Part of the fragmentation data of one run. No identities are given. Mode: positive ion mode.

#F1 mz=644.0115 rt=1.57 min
- 325.2071   5%
- 329.1582   13%
- 355.0669   6%
- 442.3941   5%
- 514.2021   5%
- 518.0177   5%
- 540.0034   5%
- 602.0217   54%
- 622.0248   6%
- 644.0098   100%

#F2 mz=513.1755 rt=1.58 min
- 114.0654   24%
- 142.0631   30%
- 150.0701   67%
- 227.9881   34%
- 229.9852   27%
- 243.0659   31%
- 268.1172   25%
- 473.1996   22%
- 482.2064   100%
- 482.7067   37%

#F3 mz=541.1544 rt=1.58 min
- 227.9866   42%
- 229.9853   40%
- 499.1482   21%
- 500.1503   18%
- 508.1554   81%
- 508.6560   39%
- 509.1538   100%
- 509.6548   49%
- 510.1521   12%
- 541.1514   45%

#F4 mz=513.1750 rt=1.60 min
- 114.0653   25%
- 150.0688   73%
- 179.0607   20%
- 229.9842   29%
- 243.0662   24%
- 268.1153   26%
- 460.1890   20%
- 473.2011   26%
- 482.2056   100%
- 482.7072   54%

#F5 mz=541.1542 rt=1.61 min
- 227.9861   52%
- 229.9837   39%
- 322.1154   24%
- 331.1201   18%
- 500.1501   21%
- 508.1536   91%
- 508.6567   50%
- 509.1544   100%
- 509.6559   54%
- 541.1543   40%

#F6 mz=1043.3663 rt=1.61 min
- 179.0623   25%
- 243.0656   100%
- 409.2034   28%
- 498.0672   78%
- 499.0694   28%
- 500.0642   70%
- 501.0658   24%
- 882.2704   20%
- 1023.3463   24%
- 1025.3514   39%

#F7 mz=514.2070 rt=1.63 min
- 142.0641   11%
- 150.0704   68%
- 244.0829   13%
- 473.2006   20%
- 473.7029   12%
- 482.2072   100%
- 482.7073   56%
- 483.2101   17%
- 483.7062   11%
- 514.2096   30%

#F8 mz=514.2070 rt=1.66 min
- 150.0701   39%
- 244.0817   10%
- 460.1935   14%
- 473.2048   12%
- 482.2066   100%
- 482.7095   52%
- 483.2057   14%
- 484.2212   28%
- 484.7169   13%
- 514.2068   35%

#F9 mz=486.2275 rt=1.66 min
- 140.0429   11%
- 140.0844   30%
- 142.0629   17%
- 150.0691   100%
- 168.0830   28%
- 243.0637   12%
- 268.1177   11%
- 417.1983   15%
- 483.2157   18%
- 483.7139   20%

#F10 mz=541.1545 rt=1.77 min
- 227.9854   51%
- 229.9854   45%
- 331.1182   22%
- 499.1525   17%
- 508.1541   94%
- 508.6581   38%
- 509.1533   100%
- 509.6559   43%
- 510.1585   18%
- 541.1541   43%

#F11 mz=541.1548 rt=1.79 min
- 227.9871   63%
- 229.9837   46%
- 322.1164   23%
- 500.1486   24%
- 508.1536   95%
- 508.6573   54%
- 509.1538   100%
- 509.6532   49%
- 510.1519   17%
- 541.1527   48%

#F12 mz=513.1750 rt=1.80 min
- 114.0661   55%
- 142.0647   71%
- 151.0643   43%
- 162.0356   45%
- 179.0623   75%
- 227.9846   73%
- 229.9861   92%
- 243.0660   100%
- 268.1141   47%
- 391.1884   38%

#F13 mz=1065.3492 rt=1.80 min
- 509.1603   3%
- 999.3528   57%
- 1000.3557   29%
- 1001.3501   74%
- 1002.3544   26%
- 1003.3521   17%
- 1062.2762   3%
- 1063.3479   79%
- 1065.3477   100%

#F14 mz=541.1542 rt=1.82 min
- 227.9873   46%
- 229.9842   49%
- 308.1138   18%
- 322.1134   27%
- 499.1441   17%
- 508.1565   80%
- 508.6544   64%
- 509.1554   100%
- 509.6569   51%
- 541.1520   35%

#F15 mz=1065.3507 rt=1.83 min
- 644.0059   8%
- 999.3519   69%
- 1000.3542   32%
- 1001.3497   87%
- 1002.3467   44%
- 1003.3588   13%
- 1061.2620   11%
- 1062.2793   7%
- 1063.3539   100%
- 1065.3507   96%

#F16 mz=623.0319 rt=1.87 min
- 331.9441   11%
- 393.9644   19%
- 413.9701   12%
- 415.9659   14%
- 455.9823   18%
- 475.9900   19%
- 477.9857   32%
- 540.0043   85%
- 558.0141   29%
- 623.0320   100%

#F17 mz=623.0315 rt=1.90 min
- 331.9458   10%
- 393.9638   18%
- 413.9710   12%
- 415.9660   12%
- 455.9830   17%
- 475.9901   20%
- 477.9857   31%
- 540.0042   83%
- 558.0154   28%
- 623.0314   100%

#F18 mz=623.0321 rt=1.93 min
- 331.9449   11%
- 393.9644   20%
- 413.9719   11%
- 415.9665   12%
- 455.9830   17%
- 475.9897   19%
- 477.9859   35%
- 540.0038   85%
- 558.0147   28%
- 623.0317   100%

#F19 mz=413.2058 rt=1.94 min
- 93.0411   2%
- 137.9825   2%
- 263.1189   2%
- 319.1465   3%
- 323.2166   3%
- 337.1500   4%
- 381.1765   12%
- 383.1888   4%
- 411.3599   2%
- 413.2066   100%

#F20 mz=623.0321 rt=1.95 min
- 331.9440   9%
- 393.9635   17%
- 413.9711   11%
- 415.9674   10%
- 455.9834   16%
- 475.9891   19%
- 477.9852   30%
- 540.0038   82%
- 558.0156   26%
- 623.0321   100%

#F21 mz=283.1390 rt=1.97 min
- 93.0425   10%
- 141.0458   5%
- 145.0412   5%
- 145.0801   9%
- 147.0968   6%
- 177.0692   100%
- 178.0704   13%
- 189.1074   6%
- 225.1477   7%

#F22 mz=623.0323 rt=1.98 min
- 331.9446   9%
- 393.9641   20%
- 413.9713   11%
- 415.9674   11%
- 455.9841   15%
- 475.9897   17%
- 477.9856   32%
- 540.0045   84%
- 558.0151   27%
- 623.0320   100%

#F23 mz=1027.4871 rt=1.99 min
- 308.1475   29%
- 326.1617   35%
- 420.1878   100%
- 473.2010   33%
- 868.3978   90%
- 869.3978   60%
- 945.4798   38%
- 946.4787   34%
- 1009.4733   47%
- 1010.4789   35%

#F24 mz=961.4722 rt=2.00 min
- 150.0699   23%
- 215.1014   15%
- 243.0987   34%
- 339.1843   17%
- 407.1865   29%
- 420.1860   100%
- 421.1888   26%
- 644.0132   36%
- 943.4647   26%
- 944.4684   14%

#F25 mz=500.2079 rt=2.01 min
- 140.0843   35%
- 150.0700   100%
- 151.0705   10%
- 308.1162   50%
- 309.1181   13%
- 441.6654   11%
- 442.1694   10%
- 491.2021   14%
- 491.7048   14%
- 500.2074   85%

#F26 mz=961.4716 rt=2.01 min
- 150.0690   23%
- 241.1049   19%
- 243.0980   38%
- 339.1830   17%
- 407.1873   29%
- 420.1866   100%
- 421.1889   24%
- 644.0123   38%
- 943.4575   29%
- 944.4634   22%

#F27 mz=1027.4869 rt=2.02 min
- 243.0985   34%
- 326.1630   27%
- 420.1840   60%
- 421.1857   26%
- 868.3941   100%
- 869.4039   48%
- 945.4917   25%
- 946.4784   32%
- 1009.4808   32%
- 1010.4847   32%

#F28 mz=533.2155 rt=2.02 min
- 150.0686   70%
- 308.1133   21%
- 442.6773   14%
- 479.2006   20%
- 498.2344   24%
- 500.2351   33%
- 501.2160   100%
- 501.7153   40%
- 502.2204   18%
- 524.2040   14%

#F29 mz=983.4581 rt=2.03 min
- 209.1120   8%
- 329.1211   4%
- 359.2128   5%
- 420.1584   8%
- 421.1653   4%
- 422.1633   8%
- 503.2157   3%
- 644.0159   3%
- 963.4616   6%
- 983.4556   100%

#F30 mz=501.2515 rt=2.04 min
- 140.0836   36%
- 150.0696   100%
- 151.0705   16%
- 295.1556   12%
- 308.1157   41%
- 317.1100   13%
- 334.1725   29%
- 357.7047   16%
- 371.7016   18%
- 441.6660   12%

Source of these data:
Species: Cyanobacteria
Mass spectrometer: maXis
Study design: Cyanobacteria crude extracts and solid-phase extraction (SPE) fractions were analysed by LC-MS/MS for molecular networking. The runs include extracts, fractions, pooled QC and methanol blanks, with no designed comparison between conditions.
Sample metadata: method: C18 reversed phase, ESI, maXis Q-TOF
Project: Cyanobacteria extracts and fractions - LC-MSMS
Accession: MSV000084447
